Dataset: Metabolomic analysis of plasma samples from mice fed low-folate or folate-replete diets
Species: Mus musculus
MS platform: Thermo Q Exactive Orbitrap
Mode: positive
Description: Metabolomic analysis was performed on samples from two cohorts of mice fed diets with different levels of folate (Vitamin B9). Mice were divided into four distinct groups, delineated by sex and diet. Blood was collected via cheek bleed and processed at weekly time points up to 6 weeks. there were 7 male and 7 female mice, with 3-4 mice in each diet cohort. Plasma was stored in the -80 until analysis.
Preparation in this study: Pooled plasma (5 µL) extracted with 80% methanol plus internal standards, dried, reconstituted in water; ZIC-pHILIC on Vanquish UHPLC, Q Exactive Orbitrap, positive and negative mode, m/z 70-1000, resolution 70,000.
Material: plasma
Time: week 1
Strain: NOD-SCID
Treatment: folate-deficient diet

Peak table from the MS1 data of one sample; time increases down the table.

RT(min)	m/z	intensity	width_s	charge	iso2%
7.23	854.984	2.4e5	8	-	-
7.23	834.317	2.4e5	14	-	-
7.23	221.035	2.2e5	11	-	-
7.23	81.472	2.0e5	14	-	-
7.23	873.992	2.0e5	26	-	-
7.23	109.076	1.9e5	24	-	-
7.23	72.083	1.9e5	8	-	-
7.23	80.049	1.8e5	26	-	-
7.23	252.048	1.6e5	53	-	-
7.23	373.138	1.4e5	9	-	-
7.23	87.398	1.4e5	114	-	-
7.23	447.347	1.4e5	20	-	-
7.23	396.168	9.6e4	24	-	-
7.23	89.842	9.3e4	17	-	-
7.25	834.715	7.8e5	12	-	-
7.25	927.685	7.3e5	12	-	-
7.25	870.560	6.5e5	32	-	-
7.25	871.419	2.3e5	17	-	-
7.25	143.082	1.9e5	24	-	-
7.25	811.665	1.5e5	17	-	-
7.25	153.041	1.4e5	13	-	-
7.25	118.065	1.3e5	11	-	-
7.25	374.213	1.2e5	8	-	-
7.25	175.090	1.1e5	14	-	-
7.25	244.118	9.1e4	8	-	-
7.25	208.191	8.0e4	13	-	-
7.25	87.287	7.8e4	15	-	-
7.27	500.297	3.5e5	18	-	-
7.27	187.108	3.3e5	26	-	-
7.27	175.023	3.1e5	11	-	-
7.27	927.907	2.9e5	31	-	-
7.27	356.218	2.1e5	17	-	-
7.27	878.554	2.0e5	8	-	-
7.27	911.435	2.0e5	13	-	-
7.27	986.369	2.0e5	7	-	-
7.27	249.127	1.6e5	6	-	-
7.27	212.079	1.4e5	31	-	-
7.27	87.063	9.9e4	13	-	-
7.27	207.063	8.9e4	8	-	-
7.29	227.139	7.9e5	13	-	-
7.29	986.244	3.5e5	7	-	-
7.29	774.597	1.1e5	9	-	-
7.29	173.117	9.2e4	8	-	-
7.29	524.216	8.9e4	19	-	-
7.31	872.849	8.4e5	31	1	-
7.31	892.860	2.6e5	17	-	-
7.31	136.062	1.1e5	8	-	-
7.31	149.060	1.0e5	12	-	-
7.33	927.574	6.9e5	24	-	-
7.33	834.516	6.6e5	8	2	-
7.33	764.119	6.3e5	21	-	-
7.33	911.184	2.6e5	25	-	-
7.33	893.147	2.1e5	27	-	-
7.33	878.271	1.6e5	8	-	-
7.33	871.525	1.5e5	5	-	-
7.33	175.071	1.4e5	11	-	-
7.35	284.099	9.9e5	13	1	-
7.35	306.081	8.2e5	15	-	-
7.35	873.707	7.4e5	21	-	-
7.35	763.993	5.5e5	19	2	-
7.35	877.106	2.6e5	5	-	-
7.35	212.175	1.8e5	9	-	-
7.35	324.845	1.3e5	19	-	-
7.35	362.138	1.1e5	35	-	-
7.37	927.017	6.9e5	17	3	-
7.37	764.244	5.6e5	21	-	-
7.37	764.369	4.2e5	18	-	-
7.37	876.884	3.7e5	12	-	-
7.37	322.054	3.3e5	15	-	-
7.37	835.117	2.3e5	18	-	-
7.37	844.693	1.1e5	7	-	-
7.37	170.118	7.8e4	11	-	-
7.39	893.003	3.2e5	15	-	-
7.39	758.739	2.3e5	9	-	-
7.39	764.620	2.2e5	8	-	-
7.39	127.050	2.0e5	13	-	-
7.39	986.495	1.8e5	6	-	-
7.39	304.175	1.5e5	12	-	-
7.41	189.149	9.9e4	13	-	-
7.43	876.551	4.3e5	11	-	-
7.43	163.111	1.0e5	9	-	-
7.45	116.076	7.5e5	12	-	-
7.45	155.010	3.3e5	11	-	-
7.45	122.088	3.0e5	9	-	-
7.45	333.172	2.9e5	18	-	-
7.45	122.120	2.7e5	6	-	-
7.45	498.281	2.5e5	13	-	-
7.45	192.131	1.5e5	40	-	-
7.47	160.034	6.6e5	12	-	-
7.47	138.053	4.3e5	11	-	-
7.47	197.129	3.1e5	53	-	-
7.47	194.048	2.0e5	13	-	-
7.47	166.048	1.6e5	11	-	-
7.47	125.107	1.2e5	11	-	-
7.49	969.251	4.8e5	13	-	-
7.49	121.087	4.4e5	11	-	-
7.49	872.704	3.7e5	11	-	-
7.49	221.017	3.1e5	13	-	-
7.49	81.248	2.7e5	11	-	-
7.49	963.587	2.5e5	12	-	-
7.49	327.008	2.4e5	116	-	-
7.49	225.033	1.8e5	13	-	-
7.49	81.359	1.1e5	7	-	-
7.51	114.091	8.1e5	76	-	-
7.51	219.019	6.5e5	13	-	-
7.51	834.917	5.6e5	21	-	-
7.51	927.796	5.5e5	26	-	-
7.51	241.154	4.5e5	18	-	-
7.51	876.772	4.1e5	13	-	-
7.51	157.097	3.8e5	14	-	-
7.51	729.243	3.8e5	12	1	-
7.51	144.102	1.9e5	38	-	-
7.51	81.247	1.3e5	11	-	-
7.53	116.104	9.0e5	6	-	-
7.53	122.080	4.7e5	14	-	-
7.53	116.077	3.9e5	12	-	-
7.53	116.079	3.2e5	12	-	-
7.53	876.660	2.9e5	37	-	-
7.53	217.118	2.4e5	28	-	-
7.53	122.120	2.2e5	6	-	-
7.53	371.122	1.6e5	9	-	-
7.53	878.440	1.5e5	11	-	-
7.53	107.645	1.3e5	7	-	-
7.53	128.071	1.3e5	20	-	-
7.55	160.097	1.0e6	14	-	-
7.55	143.082	2.7e5	9	-	-
7.57	971.365	2.5e5	8	-	-
7.59	211.105	3.7e5	11	-	-
7.59	972.586	2.2e5	8	-	-
7.59	107.632	1.6e5	9	-	-
7.59	84.081	1.4e5	11	-	-
7.61	217.155	5.3e5	14	-	-
7.61	107.595	1.2e5	15	-	-
7.63	971.252	4.1e5	12	-	-
7.63	872.127	3.5e5	12	-	-
7.63	794.389	2.3e5	5	-	-
7.65	971.029	9.1e5	5	-	-
7.65	236.073	4.6e5	41	-	-
7.65	126.091	2.2e5	13	-	-
7.65	966.695	2.1e5	9	-	-
7.65	960.468	2.1e5	12	-	-
7.65	141.066	2.0e5	24	-	-
7.65	872.225	1.9e5	14	-	-
7.67	966.805	2.8e5	21	-	-
7.67	125.107	1.3e5	11	-	-
7.69	807.277	5.5e5	17	-	-
7.69	182.073	4.0e5	11	-	-
7.69	84.508	1.7e5	22	-	-
7.71	118.065	8.5e5	13	-	-
7.71	226.045	7.9e5	19	-	-
7.71	971.142	7.1e5	33	-	-
7.71	871.926	6.1e5	8	-	-
7.71	144.096	4.7e5	15	-	-
7.71	223.108	2.4e5	7	-	-
7.71	124.039	2.3e5	13	-	-
7.71	289.139	2.3e5	13	-	-
7.71	967.139	1.9e5	13	-	-
7.71	113.035	1.5e5	9	-	-
7.73	219.134	6.0e5	14	-	-
7.73	121.065	5.4e5	13	-	-
7.73	173.082	5.1e5	15	-	-
7.73	204.063	4.3e5	11	-	-
7.73	95.049	3.7e5	12	-	-
7.73	171.089	1.5e5	5	-	-
7.73	87.511	1.4e5	24	-	-
7.73	193.095	1.3e5	12	-	-
7.75	968.139	8.0e5	43	-	-
7.75	872.026	5.4e5	15	-	-
7.75	137.060	4.7e5	12	-	-
7.75	91.054	4.2e5	14	-	-
7.75	183.078	2.6e5	12	-	-
7.75	129.064	1.6e5	7	-	-
7.75	165.048	1.4e5	6	-	-
7.77	212.086	5.8e5	46	-	-
7.77	871.724	5.3e5	11	-	-
7.77	874.130	4.4e5	12	-	-
7.77	972.145	2.9e5	14	-	-
7.77	256.081	1.9e5	8	-	-
7.78	874.029	7.0e5	23	-	-
7.78	871.826	6.4e5	18	-	-
7.78	875.431	5.8e5	25	-	-
7.78	782.884	3.3e5	7	-	-
7.78	948.353	3.1e5	13	-	-
7.78	972.256	2.7e5	7	-	-
7.78	960.579	1.8e5	18	-	-
7.80	871.626	5.5e5	26	-	-
7.82	782.779	8.1e5	9	-	-
7.82	972.367	4.7e5	24	-	-
7.82	968.029	4.0e5	27	-	-
7.82	874.747	2.5e5	9	-	-
7.84	708.467	8.1e5	6	-	-
7.84	970.030	7.4e5	7	-	-
7.84	794.116	4.0e5	25	-	-
7.84	871.524	3.8e5	15	-	-
7.84	212.013	2.5e5	30	-	-
7.84	180.069	2.5e5	6	-	-
7.86	782.620	7.4e5	19	-	-
7.86	144.066	3.9e5	15	-	-
7.86	972.700	3.3e5	9	-	-
7.86	423.183	1.6e5	8	-	-
7.88	161.092	5.3e5	12	-	-
7.88	972.810	4.2e5	14	-	-
7.88	972.589	3.6e5	13	-	-
7.88	291.119	3.0e5	12	-	-
7.88	794.025	2.4e5	17	-	-
7.90	743.841	8.5e5	19	-	-
7.90	743.891	7.5e5	11	-	-
7.90	708.086	7.0e5	15	-	-
7.90	874.752	6.8e5	29	-	-
7.90	875.133	6.4e5	11	2	-
7.90	875.827	3.5e5	7	-	-
7.92	875.332	9.1e5	15	-	-
7.92	742.189	7.2e5	6	-	-
7.92	873.928	6.7e5	26	-	-
7.92	875.928	4.5e5	14	-	-
7.94	782.989	6.6e5	18	-	-
7.94	875.031	5.8e5	25	2	-
7.94	782.936	5.4e5	17	-	-
7.94	826.212	3.9e5	11	-	-
7.94	708.562	3.6e5	12	-	-
7.96	675.992	8.4e5	27	-	-
7.96	874.871	6.3e5	14	-	-
7.96	103.039	2.5e5	6	-	-
7.96	218.113	2.4e5	14	-	-
7.96	780.409	2.3e5	10	-	-
7.98	676.311	8.7e5	7	-	-
7.98	874.929	8.6e5	8	-	-
7.98	929.364	7.4e5	13	-	-
7.98	874.516	7.0e5	7	-	-
7.98	215.139	2.6e5	19	-	-
8.00	743.741	9.1e5	6	-	-
8.00	646.906	6.5e5	10	-	-
8.00	134.081	3.0e5	18	-	-
8.02	646.732	8.3e5	17	-	-
8.02	445.165	3.6e5	43	-	-
8.02	674.900	3.2e5	6	-	-
8.02	362.138	3.1e5	26	-	-
8.04	676.402	7.6e5	13	-	-
8.04	266.111	4.2e5	15	-	-
8.04	734.568	3.6e5	19	-	-
8.04	144.102	3.1e5	11	-	-
8.04	131.107	2.0e5	20	-	-
8.06	782.831	8.9e5	20	-	-
8.06	742.089	4.8e5	14	-	-
8.06	782.517	4.3e5	29	-	-
8.06	929.300	3.7e5	12	-	-
8.06	315.082	2.6e5	11	-	-
8.06	152.047	2.1e5	15	-	-
8.08	826.210	6.7e5	7	-	-
8.08	675.947	6.6e5	19	-	-
8.08	708.133	6.5e5	11	-	-
8.08	826.044	6.3e5	10	-	-
8.08	824.432	3.3e5	13	-	-
8.08	706.087	2.5e5	8	-	-
8.10	825.931	3.5e5	10	2	-
8.10	790.620	2.1e5	10	-	-
8.10	172.116	2.1e5	15	-	-
8.12	646.863	5.5e5	27	-	-
8.12	782.885	5.4e5	17	-	-
8.12	128.953	3.0e5	24	-	-
8.12	213.123	2.2e5	10	-	-
8.12	645.470	2.2e5	7	-	-
8.12	86.060	1.9e5	7	-	-
8.14	646.819	8.9e5	20	-	-
8.14	782.727	8.3e5	18	-	-
8.14	826.102	7.8e5	23	-	-
8.14	742.139	5.6e5	6	-	-
8.14	676.356	5.5e5	45	-	-
8.14	825.991	4.0e5	11	-	-
8.14	168.069	1.9e5	6	-	-
8.16	676.038	8.2e5	27	-	-
8.16	742.188	4.3e5	11	-	-
8.16	645.514	3.4e5	10	-	-
8.16	674.943	3.2e5	13	-	-
8.16	742.287	2.9e5	10	-	-
8.16	423.183	1.7e5	7	-	-
8.18	782.675	7.5e5	12	-	-
8.18	148.097	6.8e5	18	-	-
8.18	743.941	5.4e5	10	-	-
8.18	646.689	5.1e5	28	-	-
8.18	646.906	5.1e5	6	-	-
8.18	929.176	4.4e5	26	-	-
8.18	707.516	3.9e5	8	-	-
8.18	853.556	3.4e5	25	-	-
8.18	929.551	3.2e5	6	-	-
8.20	676.082	1.0e6	19	-	-
8.20	743.541	7.2e5	27	-	-
8.20	708.515	6.0e5	32	-	-
8.20	197.090	5.4e5	12	-	-
8.20	782.936	4.4e5	13	-	-
8.20	112.076	3.5e5	11	-	-
8.22	708.468	7.5e5	11	-	-
8.22	744.092	2.9e5	20	-	-
8.22	783.988	2.6e5	11	-	-
8.22	656.168	2.5e5	12	-	-
8.22	972.253	2.0e5	13	-	-
8.24	782.779	9.9e5	17	-	-
8.24	874.635	5.3e5	12	-	-
8.24	991.388	4.1e5	12	-	-
8.24	826.377	4.1e5	20	-	-
8.24	781.092	4.0e5	14	-	-
8.24	674.899	3.8e5	26	-	-
8.24	707.084	3.4e5	15	-	-
8.26	674.716	5.7e5	24	-	-
8.26	676.447	4.3e5	15	-	-
8.26	781.410	3.2e5	11	-	-
8.26	172.067	3.1e5	9	-	-
8.26	853.617	1.8e5	9	-	-
8.28	826.267	7.5e5	12	-	-
8.28	173.092	7.0e5	14	-	-
8.28	706.989	5.5e5	18	-	-
8.28	708.562	4.0e5	12	-	-
8.28	619.868	3.2e5	21	-	-
8.28	212.109	1.5e5	9	-	-
8.30	706.941	5.3e5	44	-	-
8.30	874.871	5.1e5	14	-	-
8.30	874.930	3.8e5	18	-	-
8.30	653.475	2.6e5	9	-	-
8.30	343.161	2.3e5	11	-	-
8.30	991.254	2.0e5	11	-	-
8.30	145.986	1.8e5	9	-	-
8.32	742.339	5.2e5	32	-	-
8.32	814.623	2.0e5	14	-	-
8.34	706.894	8.6e5	15	-	-
8.34	781.660	4.2e5	11	-	-
8.34	988.812	2.7e5	8	-	-
8.34	213.000	2.6e5	6	-	-
8.36	646.776	7.0e5	6	-	-
8.36	710.786	5.1e5	8	-	-
8.36	674.853	4.3e5	32	-	-
8.36	706.752	3.4e5	9	-	-
8.36	874.753	3.3e5	14	-	-
8.36	803.348	2.9e5	20	-	-
8.38	826.155	6.5e5	12	-	-
8.38	317.174	3.2e5	18	-	-
8.38	710.921	2.4e5	9	-	-
8.38	803.288	2.4e5	11	-	-
8.38	683.405	2.2e5	11	-	-
8.40	744.490	6.2e5	9	-	-
8.40	674.762	4.8e5	22	-	-
8.42	710.828	4.8e5	11	-	-
8.42	787.661	4.3e5	26	-	-
8.42	184.064	3.8e5	12	-	-
8.42	781.251	3.5e5	14	-	-
8.42	520.275	2.6e5	12	-	-
8.42	774.217	2.3e5	6	-	-
8.44	334.139	6.4e5	9	-	-
8.44	247.058	5.3e5	9	-	-
8.44	790.886	4.4e5	18	-	-
8.44	706.799	4.2e5	15	-	-
8.44	653.606	3.9e5	16	-	-
8.44	674.808	3.7e5	39	-	-
8.44	988.700	3.0e5	13	-	-
8.44	155.107	2.0e5	22	-	-
8.46	744.536	9.7e5	14	1	-
8.46	744.584	8.3e5	18	-	-
8.46	348.176	5.1e5	18	-	-
8.46	706.989	4.8e5	4	-	-
8.46	271.092	4.2e5	11	-	-
8.46	652.519	3.4e5	13	-	-
8.46	139.050	3.1e5	13	-	-
8.46	181.033	2.5e5	11	-	-
8.46	204.056	2.4e5	14	-	-
8.48	683.269	6.6e5	8	-	-
8.48	259.092	6.0e5	9	-	-
8.48	872.986	5.0e5	14	-	-
8.48	781.558	4.9e5	11	-	-
8.48	653.693	3.6e5	22	-	-
8.48	681.812	3.5e5	13	-	-
8.48	744.916	2.9e5	15	-	-
8.48	203.103	2.7e5	12	-	-
8.48	787.762	2.5e5	13	-	-
8.48	260.124	1.7e5	11	-	-
8.49	652.299	6.2e5	5	-	-
8.49	683.178	5.3e5	6	-	-
8.49	653.563	5.1e5	14	-	-
8.49	188.103	4.5e5	12	-	-
8.49	682.084	4.3e5	13	-	-
8.49	683.359	4.2e5	11	-	-
8.49	715.663	4.1e5	19	-	-
8.49	853.683	4.0e5	9	-	-
8.49	653.737	3.0e5	13	-	-
8.49	781.610	2.8e5	13	-	-
8.51	262.128	6.3e5	11	-	-
8.51	714.422	4.7e5	7	-	-
8.51	681.903	4.6e5	18	-	-
8.51	203.015	4.5e5	14	-	-
8.51	90.055	3.6e5	9	-	-
8.51	152.047	2.2e5	19	-	-
8.51	853.368	2.2e5	21	-	-
8.53	751.544	7.0e5	5	-	-
8.53	683.223	5.7e5	31	-	-
8.53	715.853	4.3e5	9	-	-
8.53	834.885	3.6e5	12	-	-
8.53	782.061	3.4e5	9	-	-
8.53	750.092	3.3e5	16	-	-
8.53	929.485	3.3e5	8	-	-
8.53	744.391	2.2e5	11	-	-
8.55	744.679	9.4e5	8	-	-
8.55	148.097	7.1e5	12	-	-
